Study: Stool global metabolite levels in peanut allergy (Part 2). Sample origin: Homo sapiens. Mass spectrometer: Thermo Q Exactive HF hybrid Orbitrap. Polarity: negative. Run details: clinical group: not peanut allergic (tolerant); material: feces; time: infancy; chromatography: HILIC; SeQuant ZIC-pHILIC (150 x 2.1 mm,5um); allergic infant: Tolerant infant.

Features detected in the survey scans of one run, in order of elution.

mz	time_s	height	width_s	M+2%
117.0186	491	5.3e4	22	-
223.0608	491	5.3e4	17	-
120.0493	491	5.3e4	9	-
121.0574	491	5.2e4	10	-
195.0656	491	5.2e4	26	-
174.9853	491	4.5e4	29	-
529.1403	491	4.5e4	17	-
109.0282	491	4.1e4	11	-
501.2313	491	3.8e4	17	-
516.1024	491	3.8e4	6	-
83.0128	491	3.8e4	8	-
144.5800	491	3.8e4	9	-
173.0562	491	3.6e4	12	-
300.3476	491	3.5e4	8	-
138.0189	492	2.2e5	11	-
176.0018	492	2.1e5	14	-
293.0877	492	1.8e5	18	-
111.0079	492	1.5e5	8	-
467.0049	492	1.5e5	10	-
244.0459	492	1.4e5	15	-
148.0113	492	9.4e4	8	-
165.0551	492	7.1e4	28	-
155.0343	492	6.9e4	16	-
121.0570	492	6.8e4	14	-
107.0492	492	5.9e4	12	-
227.2015	492	5.6e4	6	-
85.0283	492	4.9e4	14	-
135.0725	492	4.6e4	11	-
233.1544	492	4.6e4	8	-
94.0287	492	4.2e4	6	-
521.1500	492	4.0e4	10	-
188.9047	492	4.0e4	13	-
288.0724	492	3.7e4	12	-
169.0977	492	3.7e4	10	-
237.1241	492	3.7e4	14	-
130.0590	494	2.3e5	15	-
137.0600	494	1.7e5	15	-
148.0754	494	1.6e5	15	-
363.1083	494	1.1e5	11	-
75.0076	494	7.4e4	33	-
341.1348	494	6.6e4	12	-
347.0792	494	6.1e4	14	-
149.0423	494	4.9e4	10	-
309.0787	494	4.0e4	8	-
217.8357	494	3.8e4	8	-
176.0556	494	3.5e4	11	-
86.3701	494	3.5e4	6	-
188.0357	494	3.4e4	11	-
301.1656	494	3.4e4	5	-
133.0862	494	3.4e4	12	-
307.0492	495	1.3e5	11	-
203.0318	495	1.3e5	18	-
203.0291	495	9.0e4	15	-
230.1031	495	7.8e4	17	-
165.0399	495	6.4e4	14	-
281.0875	495	6.3e4	29	-
124.9645	495	5.5e4	9	-
115.0391	495	5.0e4	14	-
120.0497	495	4.5e4	14	-
571.1513	495	4.2e4	26	-
92.0205	495	4.0e4	23	-
244.0282	495	4.0e4	11	-
137.0349	495	3.9e4	9	-
187.0606	497	1.9e5	12	-
454.1143	497	1.4e5	35	-
203.1343	497	1.1e5	18	-
125.0155	497	9.7e4	12	-
96.9687	497	6.9e4	18	-
197.0449	497	6.2e4	13	-
157.0500	497	4.0e4	15	-
88.0475	497	3.6e4	37	-
109.0287	497	3.5e4	12	-
101.0599	498	1.2e5	25	-
233.0665	498	8.3e4	16	-
330.1015	498	7.8e4	14	-
216.0985	498	6.8e4	14	-
259.0725	498	6.4e4	14	-
190.0430	498	6.1e4	12	-
407.1724	498	5.3e4	10	-
117.0549	498	5.2e4	20	-
100.0393	498	4.5e4	9	-
265.0566	498	4.4e4	17	-
129.0550	498	4.2e4	27	-
258.0618	498	3.7e4	9	-
351.0748	498	3.7e4	9	-
102.0551	500	2.3e5	13	-
185.0215	500	1.4e5	13	-
167.0345	500	1.2e5	15	-
115.0756	500	1.2e5	32	-
148.0764	500	7.6e4	14	-
130.1140	500	7.3e4	17	-
259.1300	500	5.6e4	12	-
165.0551	500	5.2e4	64	-
344.1824	500	4.9e4	15	-
419.0871	500	4.5e4	7	-
204.0791	500	4.5e4	11	-
287.1501	500	4.4e4	13	-
176.0561	500	4.1e4	14	-
307.0670	500	3.7e4	51	-
93.0003	500	3.6e4	18	-
385.1403	500	3.5e4	6	-
219.0507	501	1.7e5	14	-
143.0708	501	1.5e5	29	-
249.0611	501	6.0e4	18	-
131.0706	501	5.8e4	19	-
159.0293	501	5.5e4	18	-
85.0284	501	5.3e4	6	-
76.9689	501	4.4e4	29	-
267.0987	501	4.2e4	26	-
275.0773	501	4.1e4	13	-
293.1141	501	4.0e4	19	-
356.0834	501	3.7e4	13	-
113.0233	501	3.5e4	20	-
225.0642	503	2.3e5	19	-
346.0813	503	1.1e5	9	-
229.0477	503	1.1e5	11	-
91.0390	503	7.4e4	19	-
90.0268	503	6.9e4	43	-
89.0389	503	6.3e4	14	-
201.1242	503	6.1e4	11	-
471.1356	503	6.0e4	21	-
96.9764	503	4.9e4	15	-
216.0332	503	3.9e4	8	-
74.9922	503	3.5e4	14	-
129.0913	503	3.4e4	30	-
182.9963	504	1.5e5	12	-
154.0504	504	1.0e5	14	-
108.0494	504	9.8e4	9	-
197.0815	504	7.9e4	14	-
346.1616	504	5.2e4	30	-
453.1251	504	3.5e4	12	-
88.0394	506	5.9e4	28	-
89.0084	506	4.8e4	18	-
123.9013	506	4.4e4	12	-
309.0826	506	4.0e4	27	-
216.0638	506	3.9e4	13	-
115.0391	506	3.5e4	11	-
103.0391	507	1.4e5	25	-
174.0767	507	1.4e5	15	-
323.0618	507	1.1e5	15	-
175.0608	507	6.0e4	5	-
155.0456	507	3.7e4	12	-
260.0774	508	8.1e4	16	-
909.2352	508	5.7e4	38	-
115.0393	508	4.7e4	33	-
158.0454	508	4.1e4	20	-
334.0778	509	3.9e4	17	-
92.0207	509	3.4e4	12	-
215.0670	511	6.5e4	14	-
139.0507	511	5.3e4	16	-
261.0615	512	2.0e5	17	-
171.0658	512	2.0e5	14	-
195.0294	512	6.0e4	24	-
91.0387	512	5.6e4	7	-
410.1778	512	5.0e4	17	-
131.0344	512	4.6e4	20	-
131.0706	512	4.4e4	40	-
157.0249	512	3.9e4	9	-
117.0185	512	3.5e4	27	-
116.0710	513	7.9e4	6	-
71.0127	513	6.2e4	32	-
287.0773	513	4.9e4	24	-
123.9013	513	4.0e4	15	-
145.0501	513	3.6e4	20	-
101.0235	515	1.8e5	17	-
242.0780	515	7.7e4	18	-
137.1039	515	4.0e4	13	-
100.0395	515	3.9e4	30	-
151.0587	515	3.6e4	9	-
115.0756	516	1.1e5	27	-
91.0389	516	7.5e4	44	-
100.0395	516	4.7e4	21	-
219.0771	518	1.8e5	19	-
129.0186	518	1.3e5	15	-
172.0975	518	6.4e4	16	-
214.0213	518	5.9e4	17	-
117.0549	518	5.3e4	24	-
96.9765	518	4.7e4	21	-
251.0631	518	4.3e4	17	-
74.9924	518	3.8e4	19	-
189.0703	518	3.7e4	21	-
247.1185	519	1.0e5	15	-
261.1342	519	9.3e4	17	-
451.1092	519	9.2e4	25	-
330.1668	519	9.1e4	23	-
387.1084	519	7.3e4	17	-
195.0328	519	4.6e4	13	-
95.9793	521	7.0e4	15	-
273.1091	521	4.2e4	16	-
93.5457	521	3.9e4	13	-
150.9915	521	3.7e4	13	-
223.0820	522	5.9e4	19	-
316.1512	522	4.1e4	44	-
243.0621	524	1.7e5	18	-
225.0507	524	6.3e4	17	-
87.0077	524	5.8e4	44	-
173.0562	524	4.8e4	11	-
247.0821	524	3.9e4	19	-
125.0350	524	3.7e4	13	-
85.0285	524	3.7e4	13	-
